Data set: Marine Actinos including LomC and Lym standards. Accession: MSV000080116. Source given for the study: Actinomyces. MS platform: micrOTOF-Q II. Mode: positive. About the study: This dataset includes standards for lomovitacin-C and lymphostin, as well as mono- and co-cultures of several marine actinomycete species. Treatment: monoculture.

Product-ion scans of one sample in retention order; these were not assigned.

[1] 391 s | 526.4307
```text
  (89.0578,31)
  (117.0915,18)
  (133.0888,29)
  (177.1009,31)
  (239.1483,18)
  (289.1712,34)
  (331.1701,20)
  (333.1891,100)
  (377.2149,46)
  (413.3188,22)
  (421.2322,23)
  (459.3185,19)
  (486.3653,20)
  (509.4000,29)
  (523.3283,63)
  (523.6464,33)
  (523.8432,42)
  (524.3434,34)
```

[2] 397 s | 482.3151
```text
  (131.0019,2)
  (165.0907,2)
  (177.0763,1)
  (225.0489,1)
  (247.1611,2)
  (311.2567,2)
  (333.2004,2)
  (345.2362,1)
  (356.3077,1)
  (363.2868,2)
  (375.2033,1)
  (387.2458,1)
  (413.7740,1)
  (439.3128,1)
  (479.2896,3)
  (479.7941,2)
  (480.3108,2)
  (482.3126,100)
```

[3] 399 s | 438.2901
```text
  (133.0880,1)
  (143.0840,1)
  (163.1355,1)
  (277.0914,1)
  (313.2748,1)
  (333.1902,1)
  (371.2864,1)
  (377.2098,1)
  (378.2187,1)
  (393.2006,1)
  (401.3412,1)
  (403.3069,1)
  (413.2680,2)
  (419.2180,1)
  (435.2776,5)
  (435.7791,2)
  (436.2847,2)
  (438.2877,100)
```

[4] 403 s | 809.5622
```text
  (95.0798,5)
  (313.2810,3)
  (339.2849,2)
  (345.2633,3)
  (449.3224,3)
  (479.3235,3)
  (481.3315,2)
  (487.3409,3)
  (497.3389,2)
  (509.2982,2)
  (551.5025,36)
  (552.5104,6)
  (553.5188,3)
  (677.4835,7)
  (693.4113,3)
  (775.3869,2)
  (807.5790,3)
  (809.5583,100)
```

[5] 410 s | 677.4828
```text
  (95.0892,8)
  (109.1026,8)
  (268.2640,8)
  (269.2614,5)
  (282.2818,12)
  (299.2566,8)
  (313.2730,11)
  (394.3263,14)
  (537.4863,100)
  (538.4901,27)
  (539.4981,7)
  (677.4824,44)
```

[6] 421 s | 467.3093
```text
  (107.0824,3)
  (185.1349,2)
  (249.1891,3)
  (257.2445,2)
  (287.2549,2)
  (305.2494,2)
  (367.3320,3)
  (377.1910,2)
  (427.2952,3)
  (431.3478,2)
  (437.2214,2)
  (464.3380,2)
  (465.2465,3)
  (467.3090,100)
```

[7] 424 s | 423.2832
```text
  (146.9923,23)
  (161.1397,25)
  (177.0856,31)
  (219.1416,26)
  (385.2724,23)
  (420.2922,33)
  (421.2673,47)
  (423.2885,100)
```

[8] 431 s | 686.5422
```text
  (89.0627,13)
  (207.1137,12)
  (252.2853,11)
  (262.2456,11)
  (264.2744,16)
  (270.2672,11)
  (282.2786,100)
  (283.2788,27)
  (300.2951,33)
  (301.2832,15)
  (384.3835,10)
  (549.4856,25)
  (551.5023,32)
  (648.6165,19)
  (649.6211,11)
  (666.6489,22)
  (667.6104,10)
  (683.4960,12)
```

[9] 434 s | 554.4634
```text
  (89.0604,17)
  (133.0848,40)
  (223.0655,47)
  (225.0458,68)
  (226.0451,20)
  (227.0287,22)
  (267.0007,20)
  (268.9821,16)
  (281.0543,18)
  (285.0128,75)
  (286.0104,14)
  (299.0611,100)
  (300.0647,25)
  (303.0167,13)
  (327.2060,19)
  (355.0704,94)
  (356.0697,33)
  (357.0746,15)
```

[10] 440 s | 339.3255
```text
  (339.2864,100)
```

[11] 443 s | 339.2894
```text
  (284.2984,14)
  (339.2893,100)
```

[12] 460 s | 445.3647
```text
  (95.0881,13)
  (107.0834,14)
  (109.0946,10)
  (119.0806,10)
  (145.1043,8)
  (147.1147,10)
  (149.1139,8)
  (183.1135,10)
  (221.2169,7)
  (251.1796,8)
  (409.3502,9)
  (410.3444,12)
  (427.3582,16)
  (428.3462,15)
  (441.3620,19)
  (442.3604,58)
  (443.3513,27)
  (445.3696,100)
```

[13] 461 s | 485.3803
```text
  (207.0515,2)
  (344.1617,3)
  (407.2993,2)
  (441.2999,2)
  (445.2883,2)
  (449.3206,2)
  (459.3607,2)
  (482.3665,3)
  (483.3412,12)
  (485.3779,100)
```

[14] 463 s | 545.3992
```text
  (177.0885,100)
  (178.0899,8)
  (207.1012,32)
  (253.1425,22)
  (283.1530,10)
  (329.1919,13)
  (543.4102,7)
```

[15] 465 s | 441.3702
```text
  (95.0825,2)
  (119.0845,4)
  (121.0945,3)
  (123.1124,3)
  (135.1181,4)
  (137.1299,2)
  (147.1174,3)
  (149.1031,4)
  (189.1632,3)
  (191.1743,4)
  (203.1728,3)
  (229.1908,3)
  (235.1674,4)
  (287.2391,11)
  (423.3662,4)
  (438.3467,4)
  (439.3472,3)
  (441.3688,100)
```

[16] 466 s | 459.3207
```text
  (91.0519,5)
  (95.0909,8)
  (109.0935,5)
  (133.1035,7)
  (147.1216,6)
  (159.1097,7)
  (174.1317,5)
  (187.1429,5)
  (203.1891,5)
  (215.1715,6)
  (282.2827,5)
  (287.2387,5)
  (293.2192,5)
  (399.3641,6)
  (441.3756,5)
  (456.3426,8)
  (457.3451,17)
  (459.3215,100)
```

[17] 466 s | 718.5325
```text
  (95.0860,8)
  (121.1002,5)
  (265.2462,8)
  (282.2808,11)
  (308.2925,5)
  (313.2708,8)
  (339.2819,8)
  (577.5137,100)
  (578.5193,43)
  (579.5181,12)
```

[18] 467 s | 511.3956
```text
  (177.0986,5)
  (235.1552,7)
  (267.1219,5)
  (295.1064,7)
  (337.1765,5)
  (409.1999,11)
  (467.3573,6)
  (508.3431,7)
  (508.5582,6)
  (509.3770,16)
  (509.5875,9)
  (511.3887,100)
```

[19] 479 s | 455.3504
```text
  (282.2874,17)
  (283.2767,4)
  (300.2939,14)
  (301.1422,27)
  (302.1448,6)
  (413.2674,100)
  (414.2721,32)
  (415.2885,4)
  (416.2828,5)
  (453.3508,17)
```

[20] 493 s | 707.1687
```text
  (223.0636,9)
  (285.0099,13)
  (286.0208,11)
  (287.0081,10)
  (299.0649,17)
  (300.0648,12)
  (301.0618,12)
  (355.0737,9)
  (356.0749,14)
  (357.0692,13)
  (359.0250,16)
  (360.0389,13)
  (361.0231,10)
  (563.4981,29)
  (564.5044,15)
  (565.5144,14)
  (566.5112,10)
  (707.1691,100)
```

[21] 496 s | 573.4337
```text
  (118.0758,8)
  (165.0832,6)
  (177.0881,100)
  (178.0967,10)
  (185.1400,8)
  (193.1206,14)
  (201.1607,6)
  (207.1002,41)
  (223.1386,9)
  (253.1459,14)
  (283.1530,26)
  (329.1949,38)
  (413.3295,6)
  (459.4253,6)
  (515.4417,6)
  (516.4500,7)
  (569.4398,8)
  (571.4651,36)
```

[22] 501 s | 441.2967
```text
  (150.1420,7)
  (248.1946,8)
  (315.1610,17)
  (345.2120,5)
  (421.3356,10)
  (438.4840,7)
  (439.3647,12)
  (441.2967,100)
```

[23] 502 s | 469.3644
```text
  (282.2825,3)
  (300.2943,4)
  (466.3992,3)
  (467.3633,13)
  (467.8644,2)
  (469.3644,100)
```

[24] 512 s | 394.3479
```text
  (134.0917,8)
  (148.1139,5)
  (173.0719,7)
  (177.0872,100)
  (207.1024,18)
  (221.1270,7)
  (335.1414,7)
  (392.3150,8)
```

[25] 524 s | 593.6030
```text
  (309.3309,15)
  (310.3158,100)
  (311.3187,21)
  (327.3421,11)
  (328.3451,5)
```

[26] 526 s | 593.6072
```text
  (309.3335,15)
  (310.3167,100)
  (311.3206,19)
  (327.3438,15)
```

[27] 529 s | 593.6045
```text
  (309.3311,16)
  (310.3174,100)
  (311.3206,21)
  (327.3428,14)
```

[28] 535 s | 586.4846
```text
  (282.2711,5)
  (283.2704,12)
  (294.2887,5)
  (310.3068,4)
  (334.2159,5)
  (387.2865,10)
  (541.4631,5)
  (583.4681,9)
  (583.6067,6)
  (584.4979,10)
  (586.4899,100)
```

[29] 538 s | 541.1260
```text
  (167.0565,2)
  (169.0475,2)
  (239.0966,2)
  (281.0452,3)
  (282.0670,2)
  (283.0489,3)
  (283.2758,2)
  (284.0400,2)
  (299.0637,9)
  (300.0634,6)
  (301.0616,16)
  (343.0118,1)
  (345.9801,2)
  (346.9749,5)
  (359.0286,2)
  (361.0324,2)
  (417.0405,3)
  (541.1236,100)
```

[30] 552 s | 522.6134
```text
  (270.3168,3)
  (298.3514,5)
  (381.3501,2)
  (519.2914,1)
  (520.4365,2)
  (520.5812,2)
  (522.6087,100)
```

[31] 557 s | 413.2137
```text
  (95.0919,9)
  (109.0972,6)
  (183.1158,7)
  (197.1324,4)
  (199.1374,4)
  (211.1508,4)
  (273.2617,6)
  (337.1755,6)
  (352.3850,4)
  (381.2003,5)
  (393.3518,8)
  (397.4317,5)
  (411.3631,100)
```

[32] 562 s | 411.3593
```text
  (171.1297,4)
  (173.1095,3)
  (351.1820,2)
  (369.1930,3)
  (381.1692,4)
  (383.2139,3)
  (393.3401,3)
  (409.2598,3)
  (411.3568,100)
```
